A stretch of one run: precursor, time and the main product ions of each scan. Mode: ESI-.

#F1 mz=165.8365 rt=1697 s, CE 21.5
57.9743 (4), 107.9813 (4), 122.0312 (4), 134.0061 (4), 165.8364 (100)

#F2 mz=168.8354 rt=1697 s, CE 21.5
71.0487 (8), 97.0641 (7), 125.0590 (8), 125.0959 (58), 134.8641 (4), 168.8354 (100)

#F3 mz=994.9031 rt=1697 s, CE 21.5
227.2016 (25), 241.2171 (11), 255.2329 (100), 269.2490 (6), 283.2645 (40), 311.2962 (4), 664.6293 (3), 692.6574 (11), 720.6907 (3)

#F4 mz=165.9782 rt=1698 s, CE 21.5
57.9747 (1), 71.0673 (2), 71.0714 (1), 74.9569 (1), 76.8969 (1), 122.0317 (1), 134.0060 (1), 165.9781 (100)

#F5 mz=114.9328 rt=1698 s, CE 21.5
61.9827 (3), 68.9943 (63), 71.0124 (6), 71.0486 (4), 97.9299 (10), 99.9244 (50), 114.9328 (100)

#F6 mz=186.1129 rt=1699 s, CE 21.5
71.0424 (6), 71.0477 (7), 71.0512 (6), 125.0960 (47), 127.8881 (4), 139.8885 (6), 141.9038 (7), 142.8969 (17), 158.8919 (25), 186.1128 (100)

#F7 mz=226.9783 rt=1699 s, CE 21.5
68.9942 (9), 112.9843 (100)

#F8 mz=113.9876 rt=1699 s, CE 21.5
57.0332 (2), 59.0486 (5), 68.9943 (100), 69.9976 (85), 97.9298 (4), 113.9876 (15)

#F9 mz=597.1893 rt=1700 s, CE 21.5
91.0208 (4), 100.9322 (19), 112.9844 (16), 115.9193 (50), 158.9744 (100), 165.1076 (3), 328.0894 (3), 394.4641 (3)

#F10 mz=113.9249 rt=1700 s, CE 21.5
57.0332 (3), 59.0487 (5), 68.9943 (100), 69.9976 (82), 97.9298 (4), 113.9249 (36)

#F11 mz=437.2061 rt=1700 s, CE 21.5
68.9943 (6), 76.9376 (2), 112.9843 (100), 120.0062 (2), 145.1414 (2), 181.0526 (2), 379.9346 (2), 421.2305 (2)

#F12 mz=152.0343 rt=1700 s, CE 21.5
71.0443 (7), 71.0493 (8), 71.0526 (5), 78.9810 (3), 119.8986 (3), 120.8954 (6), 122.0360 (5), 126.0811 (3), 152.0342 (100)

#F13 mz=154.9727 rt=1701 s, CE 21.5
58.9900 (12), 60.9856 (28), 68.9943 (19), 112.9843 (100), 154.9728 (3)

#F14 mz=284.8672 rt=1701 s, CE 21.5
112.9842 (5), 158.8898 (11), 252.8772 (100), 284.8677 (3)

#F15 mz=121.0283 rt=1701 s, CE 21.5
94.0287 (5), 95.9267 (3), 115.1116 (3), 121.0283 (100)

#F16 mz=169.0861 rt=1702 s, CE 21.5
71.0487 (8), 97.0643 (8), 125.0594 (13), 125.0960 (100), 134.8639 (16), 169.0859 (59)

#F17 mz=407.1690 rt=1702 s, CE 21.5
55.9230 (3), 68.9944 (9), 102.8958 (4), 112.9843 (100), 119.9913 (4), 297.9329 (4)

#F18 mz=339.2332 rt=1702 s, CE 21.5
163.1116 (3), 339.2332 (100)

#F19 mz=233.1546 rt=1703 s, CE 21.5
112.9843 (7), 116.9193 (2), 138.9988 (22), 159.8933 (2), 176.9416 (2), 188.9417 (6), 200.8659 (3), 200.9399 (6), 201.9398 (5), 233.1526 (100)

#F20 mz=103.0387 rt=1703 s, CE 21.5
57.0331 (100), 59.0124 (7), 59.0486 (27), 61.9868 (15), 103.0387 (17)

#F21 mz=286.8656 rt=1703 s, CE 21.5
112.9843 (7), 137.0906 (2), 147.9704 (3), 160.8883 (7), 254.8755 (100), 255.8753 (5)

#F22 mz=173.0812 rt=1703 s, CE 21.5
59.0123 (10), 99.9242 (6), 111.0802 (43), 112.9842 (9), 116.9273 (5), 127.1119 (7), 128.8800 (5), 129.0907 (5), 129.8782 (27), 173.0812 (100)

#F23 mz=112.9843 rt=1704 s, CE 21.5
68.9028 (5), 68.9943 (100), 112.9843 (10)

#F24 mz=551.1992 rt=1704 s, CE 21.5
68.9942 (11), 112.9843 (100)

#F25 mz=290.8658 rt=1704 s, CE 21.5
112.9844 (2), 164.8881 (11), 258.8759 (100), 290.8664 (3)

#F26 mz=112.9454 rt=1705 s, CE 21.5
59.0487 (2), 68.9943 (100)

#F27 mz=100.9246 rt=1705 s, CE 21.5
57.0331 (2), 100.9246 (100)

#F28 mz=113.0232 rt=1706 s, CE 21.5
68.9943 (100)

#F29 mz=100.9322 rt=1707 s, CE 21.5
69.0482 (1), 93.0737 (1), 100.9322 (100)

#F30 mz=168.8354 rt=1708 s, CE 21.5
71.0490 (3), 97.0643 (3), 125.0594 (7), 125.0960 (51), 141.0913 (3), 168.8353 (100)

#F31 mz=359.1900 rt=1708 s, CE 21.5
69.9410 (100), 107.1398 (9), 112.9842 (29), 127.0852 (10), 233.1656 (23), 295.1821 (10), 334.6837 (11)

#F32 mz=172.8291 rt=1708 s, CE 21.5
59.0123 (5), 71.0455 (7), 71.0495 (5), 71.0528 (3), 111.0803 (32), 112.9844 (6), 127.1119 (3), 129.0542 (3), 129.8780 (4), 172.8299 (100)

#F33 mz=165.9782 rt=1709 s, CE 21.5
134.0060 (1), 165.9781 (100)

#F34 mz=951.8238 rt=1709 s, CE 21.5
86.0624 (83), 165.0386 (95), 222.2839 (96), 409.1840 (100)

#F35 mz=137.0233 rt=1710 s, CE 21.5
93.0331 (89), 93.0444 (12), 108.0206 (9), 137.0234 (100)

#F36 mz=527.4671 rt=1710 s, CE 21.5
93.0161 (2), 112.9840 (2), 163.0763 (2), 212.9110 (3), 226.9046 (2), 241.9125 (2), 422.6627 (2), 423.9841 (2), 435.4225 (2), 527.4667 (100)

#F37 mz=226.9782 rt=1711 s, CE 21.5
68.9943 (8), 112.9843 (100)

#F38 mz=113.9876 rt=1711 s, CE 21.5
57.0330 (4), 59.0487 (4), 68.9943 (100), 69.9976 (85), 97.9300 (5), 113.9876 (15)

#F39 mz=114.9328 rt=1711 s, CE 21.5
68.9943 (65), 71.0125 (4), 71.0486 (4), 86.9114 (3), 97.9298 (10), 99.9244 (43), 114.9328 (100)

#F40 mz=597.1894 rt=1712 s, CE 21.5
100.9321 (18), 112.9843 (13), 115.9195 (41), 130.9979 (2), 157.9700 (3), 158.9745 (100), 223.0877 (3), 336.7923 (3), 387.6794 (3), 494.7174 (3)

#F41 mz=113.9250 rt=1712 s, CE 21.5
57.0330 (2), 59.0486 (5), 68.9943 (100), 69.9976 (83), 97.9298 (5), 113.9249 (38)

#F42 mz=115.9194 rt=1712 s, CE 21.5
99.9243 (13), 115.9194 (100)

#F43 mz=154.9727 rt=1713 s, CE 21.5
58.9900 (12), 60.9856 (28), 68.9942 (18), 101.0370 (2), 112.9843 (100), 154.9732 (2)

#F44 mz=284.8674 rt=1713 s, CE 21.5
112.9846 (5), 158.8895 (11), 252.8771 (100), 284.8663 (5)

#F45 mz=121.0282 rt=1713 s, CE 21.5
61.0163 (3), 94.0283 (5), 121.0282 (100)

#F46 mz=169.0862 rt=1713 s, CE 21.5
71.0486 (8), 97.0644 (10), 100.9659 (5), 125.0595 (10), 125.0959 (100), 126.0990 (6), 132.8664 (5), 134.8641 (20), 134.8938 (6), 169.0862 (39)

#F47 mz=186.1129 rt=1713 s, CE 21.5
59.0123 (3), 87.9506 (3), 115.9193 (4), 125.0960 (46), 139.8888 (4), 141.9037 (4), 142.8971 (22), 142.9427 (3), 158.8921 (32), 186.1128 (100)

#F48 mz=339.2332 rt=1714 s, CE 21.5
163.1115 (3), 339.2330 (100)

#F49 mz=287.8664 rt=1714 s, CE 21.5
161.8882 (11), 255.8762 (100), 287.8650 (4)

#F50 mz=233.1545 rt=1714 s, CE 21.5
112.9842 (8), 138.9989 (26), 145.9217 (2), 158.8930 (2), 188.9416 (9), 200.8658 (5), 200.9397 (8), 201.8640 (2), 201.9403 (7), 233.1519 (100)

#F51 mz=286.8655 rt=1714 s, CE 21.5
70.9939 (8), 112.9842 (7), 160.8876 (10), 199.8470 (2), 254.8754 (100), 255.8754 (3)

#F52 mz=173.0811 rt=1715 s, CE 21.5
59.0122 (10), 78.9531 (6), 99.9238 (6), 111.0802 (62), 112.9842 (16), 127.1112 (8), 128.8795 (6), 129.0908 (8), 129.8782 (25), 173.0810 (100)

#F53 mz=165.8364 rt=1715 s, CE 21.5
109.8481 (3), 134.0061 (3), 139.8225 (3), 165.8364 (100)

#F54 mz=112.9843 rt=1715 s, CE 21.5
59.0488 (2), 68.9030 (5), 68.9943 (100), 112.9843 (9)

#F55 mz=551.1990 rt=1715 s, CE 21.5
68.9943 (11), 112.9843 (100)

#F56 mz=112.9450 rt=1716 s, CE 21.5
68.9942 (100)

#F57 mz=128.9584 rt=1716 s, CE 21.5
61.9870 (33), 62.0296 (18), 85.0281 (100), 99.9243 (24), 101.0232 (22), 105.9953 (19)

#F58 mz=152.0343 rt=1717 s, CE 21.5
71.0443 (9), 71.0489 (6), 71.0522 (6), 91.9304 (3), 119.8983 (3), 120.8956 (6), 152.0341 (100)

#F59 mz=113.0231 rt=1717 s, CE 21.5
68.9943 (100)

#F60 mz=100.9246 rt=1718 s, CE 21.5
57.0330 (4), 71.0415 (2), 71.0466 (7), 71.0501 (4), 100.9245 (100)

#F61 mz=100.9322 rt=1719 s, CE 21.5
99.9244 (37), 100.9029 (2), 100.9246 (61), 100.9322 (100), 100.9443 (20), 100.9663 (3)

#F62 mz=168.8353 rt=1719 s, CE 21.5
71.0489 (6), 97.0647 (5), 100.9668 (3), 125.0595 (7), 125.0959 (58), 168.8353 (100)

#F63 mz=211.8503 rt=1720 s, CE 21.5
70.0509 (5), 70.0552 (4), 118.9229 (9), 179.8585 (100), 180.8584 (52), 211.8490 (14)

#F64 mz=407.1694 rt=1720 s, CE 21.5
52.9889 (5), 71.0411 (5), 71.0472 (16), 71.0508 (9), 112.9842 (100)

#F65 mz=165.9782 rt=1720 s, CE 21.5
70.0199 (2), 70.0239 (5), 165.9781 (100)

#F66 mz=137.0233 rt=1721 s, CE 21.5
93.0331 (91), 108.0201 (14), 109.8961 (7), 129.1575 (5), 137.0233 (100)

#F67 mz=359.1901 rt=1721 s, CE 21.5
99.9445 (39), 112.9843 (89), 131.8339 (42), 142.8651 (40), 159.8126 (38), 233.1661 (100), 295.1819 (46), 325.7455 (40)

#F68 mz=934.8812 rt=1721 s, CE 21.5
209.0873 (5), 227.2014 (50), 241.2179 (17), 255.2328 (100), 267.2337 (5), 283.2640 (13), 311.2943 (7), 461.4317 (6)

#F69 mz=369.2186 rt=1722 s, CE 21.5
54.9715 (4), 70.0944 (36), 116.0651 (4), 178.0872 (5), 192.0813 (5), 232.9863 (9), 233.1654 (61), 271.3173 (5), 295.1817 (100)

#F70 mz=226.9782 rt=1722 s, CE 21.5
68.9942 (8), 112.9843 (100)

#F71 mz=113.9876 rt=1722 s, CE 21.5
59.0486 (7), 68.9943 (100), 69.9976 (91), 97.9299 (4), 113.9876 (18)

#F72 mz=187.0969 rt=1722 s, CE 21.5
59.0124 (3), 97.0649 (3), 99.9245 (5), 115.9194 (4), 125.0960 (46), 142.8971 (20), 143.8979 (16), 158.8920 (27), 159.8929 (31), 187.0970 (100)

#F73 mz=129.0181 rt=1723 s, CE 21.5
61.9867 (51), 70.8978 (65), 70.9020 (98), 85.0281 (100), 99.9242 (27), 101.0231 (55), 114.0995 (25), 129.0185 (54)

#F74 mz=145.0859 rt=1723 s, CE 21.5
83.0489 (11), 99.0801 (5), 99.9246 (6), 100.9322 (38), 101.0593 (14), 101.9325 (4), 115.9194 (100), 116.9195 (11), 116.9273 (5), 145.0861 (10)

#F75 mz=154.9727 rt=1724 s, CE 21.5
58.9900 (13), 60.9856 (27), 68.9942 (18), 112.9842 (100), 154.9729 (3)

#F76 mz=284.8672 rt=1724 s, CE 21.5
112.9841 (3), 158.8894 (11), 252.8770 (100), 284.8682 (4)

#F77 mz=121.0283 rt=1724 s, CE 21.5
94.0284 (3), 121.0282 (100)

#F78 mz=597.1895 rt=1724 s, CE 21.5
91.0206 (3), 100.9321 (15), 112.9843 (10), 115.9194 (42), 158.9744 (100), 406.7036 (3), 505.5011 (3), 520.1487 (3), 521.3131 (2), 594.9413 (3)

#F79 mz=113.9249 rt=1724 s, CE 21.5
57.0330 (3), 59.0487 (6), 68.9943 (100), 69.9976 (90), 97.9298 (6), 113.9249 (37)

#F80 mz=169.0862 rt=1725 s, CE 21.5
71.0427 (7), 71.0485 (24), 71.0519 (10), 97.0644 (9), 125.0595 (14), 125.0958 (100), 132.8664 (8), 134.8642 (19), 134.8933 (10), 169.0863 (51)

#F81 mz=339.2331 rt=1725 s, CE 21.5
163.1116 (4), 339.2330 (100)

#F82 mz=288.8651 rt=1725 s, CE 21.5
112.9844 (3), 162.8874 (11), 256.8750 (100), 288.8656 (2)

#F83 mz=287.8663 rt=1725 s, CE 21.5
70.0441 (10), 161.8884 (10), 255.8761 (100), 256.8755 (2), 287.8668 (3)

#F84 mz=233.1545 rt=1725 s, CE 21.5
112.9843 (9), 137.0032 (2), 138.9989 (22), 159.8925 (2), 188.9418 (6), 200.8654 (3), 200.9402 (7), 201.8634 (2), 201.9402 (6), 233.1519 (100)

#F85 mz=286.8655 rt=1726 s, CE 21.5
112.9841 (9), 160.8879 (9), 230.7366 (2), 254.8754 (100), 255.8766 (3), 286.8665 (3)

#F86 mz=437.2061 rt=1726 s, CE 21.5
68.9943 (10), 70.9897 (4), 70.9928 (12), 112.9843 (100), 181.7919 (2)

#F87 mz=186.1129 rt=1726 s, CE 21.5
57.9740 (4), 112.9842 (3), 115.9198 (4), 125.0960 (52), 139.8880 (4), 141.9040 (3), 142.0941 (3), 142.8975 (15), 158.8920 (29), 186.1127 (100)

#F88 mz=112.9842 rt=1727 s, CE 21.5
68.9003 (3), 68.9045 (2), 68.9942 (100), 112.9842 (10)

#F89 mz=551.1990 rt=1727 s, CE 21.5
68.9942 (11), 112.9843 (100)

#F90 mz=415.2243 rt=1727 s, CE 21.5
56.8710 (11), 69.6675 (14), 69.6716 (100), 84.2152 (10), 97.2666 (13), 117.2546 (10), 173.2182 (9), 195.4373 (9), 293.4638 (12), 362.4555 (11)

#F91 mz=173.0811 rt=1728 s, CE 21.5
59.0123 (12), 99.9243 (9), 111.0802 (66), 112.9842 (11), 115.9198 (5), 116.9274 (7), 128.9384 (6), 129.0544 (5), 129.8779 (20), 173.0810 (100)

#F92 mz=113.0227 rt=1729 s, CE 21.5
68.9943 (100)

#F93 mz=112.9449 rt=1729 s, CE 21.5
68.9943 (100)

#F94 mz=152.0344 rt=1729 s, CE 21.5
71.0628 (3), 73.9824 (2), 109.0647 (3), 112.9843 (2), 113.9756 (2), 120.8955 (6), 122.0360 (5), 152.0342 (100)

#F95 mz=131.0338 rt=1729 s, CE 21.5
85.0643 (32), 87.0437 (100), 99.9243 (31), 113.9250 (55), 131.0338 (48)

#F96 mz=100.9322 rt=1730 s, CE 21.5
57.0332 (1), 100.9322 (100)

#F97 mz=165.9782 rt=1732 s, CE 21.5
70.0208 (5), 70.0249 (2), 109.8593 (1), 122.0315 (1), 165.9782 (100)

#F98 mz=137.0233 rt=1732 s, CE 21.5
93.0332 (100), 108.0203 (18), 137.0233 (86)

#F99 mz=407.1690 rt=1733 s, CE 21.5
68.9943 (6), 70.0766 (15), 70.0811 (10), 106.9991 (2), 112.9843 (100), 260.1826 (2)

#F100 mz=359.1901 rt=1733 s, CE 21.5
112.9843 (100), 233.1660 (70), 288.7108 (31), 298.1434 (30), 316.8981 (33), 359.1855 (45)

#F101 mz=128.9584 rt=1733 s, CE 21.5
71.0432 (44), 71.0479 (67), 71.0511 (56), 85.0280 (100), 99.9241 (47), 101.0231 (47)

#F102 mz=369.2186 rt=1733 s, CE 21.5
70.0928 (10), 70.0969 (32), 73.9418 (4), 112.9840 (7), 186.0785 (4), 231.0087 (4), 231.2314 (4), 232.9864 (14), 233.1657 (63), 295.1818 (100)

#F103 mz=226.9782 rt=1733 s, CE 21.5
68.9943 (8), 112.9843 (100)

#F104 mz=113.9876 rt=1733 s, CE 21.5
57.0330 (2), 59.0487 (4), 68.9943 (100), 69.9976 (87), 97.9301 (5), 113.9877 (17)

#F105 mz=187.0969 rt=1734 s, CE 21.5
57.9742 (4), 99.9242 (6), 115.9194 (7), 125.0959 (48), 142.8973 (29), 143.8978 (31), 144.9222 (4), 158.8920 (37), 159.8929 (46), 187.0970 (100)

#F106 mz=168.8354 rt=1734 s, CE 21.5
55.9738 (2), 69.0330 (3), 71.0485 (3), 97.0642 (4), 100.9663 (5), 123.0801 (3), 125.0596 (5), 125.0959 (49), 134.8640 (4), 168.8353 (100)

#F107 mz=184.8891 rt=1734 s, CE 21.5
123.0803 (5), 140.8988 (62), 141.0910 (25), 156.8938 (100), 184.8888 (17)

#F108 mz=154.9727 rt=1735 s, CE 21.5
58.9900 (12), 60.9856 (27), 68.9942 (18), 70.0545 (4), 101.0370 (2), 112.9843 (100), 154.9727 (3)

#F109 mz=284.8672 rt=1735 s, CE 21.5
112.9841 (5), 158.8893 (12), 252.8770 (100), 284.8664 (5)

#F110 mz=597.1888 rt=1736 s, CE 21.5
100.9323 (16), 103.0466 (3), 112.9843 (17), 115.9194 (50), 158.9745 (100)

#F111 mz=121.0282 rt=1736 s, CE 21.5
81.0510 (3), 94.0283 (4), 102.0148 (3), 121.0282 (100)

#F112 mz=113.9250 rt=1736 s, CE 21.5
57.0330 (3), 59.0486 (7), 68.9943 (100), 69.9976 (81), 97.9297 (6), 113.9249 (39)

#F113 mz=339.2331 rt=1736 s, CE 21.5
163.1115 (4), 339.2331 (100)

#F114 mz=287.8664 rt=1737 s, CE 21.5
161.8885 (11), 255.8762 (100), 287.8666 (3)

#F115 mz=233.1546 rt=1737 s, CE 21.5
112.9842 (11), 138.9988 (28), 159.8931 (2), 188.9416 (6), 200.8657 (5), 200.9393 (7), 201.8637 (2), 201.8802 (2), 201.9398 (8), 233.1553 (100)

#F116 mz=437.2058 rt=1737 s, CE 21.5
68.9943 (10), 112.9843 (100), 160.0106 (2), 354.0737 (2), 395.2091 (2)

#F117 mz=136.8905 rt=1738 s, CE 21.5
71.0422 (6), 71.0479 (9), 71.0512 (7), 93.0331 (56), 93.0443 (11), 108.0201 (4), 108.8985 (3), 136.8906 (100)

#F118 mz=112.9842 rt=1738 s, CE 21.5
68.9942 (100), 112.9842 (9)

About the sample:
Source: Solanum lycopersicum
MS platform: Thermo Q Exactive Plus Orbitrap
Extract: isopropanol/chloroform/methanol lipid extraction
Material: roots
Method: C30 reversed phase, negative mode
Treatment: control (no waterlogging)
Strain: Moneymaker
This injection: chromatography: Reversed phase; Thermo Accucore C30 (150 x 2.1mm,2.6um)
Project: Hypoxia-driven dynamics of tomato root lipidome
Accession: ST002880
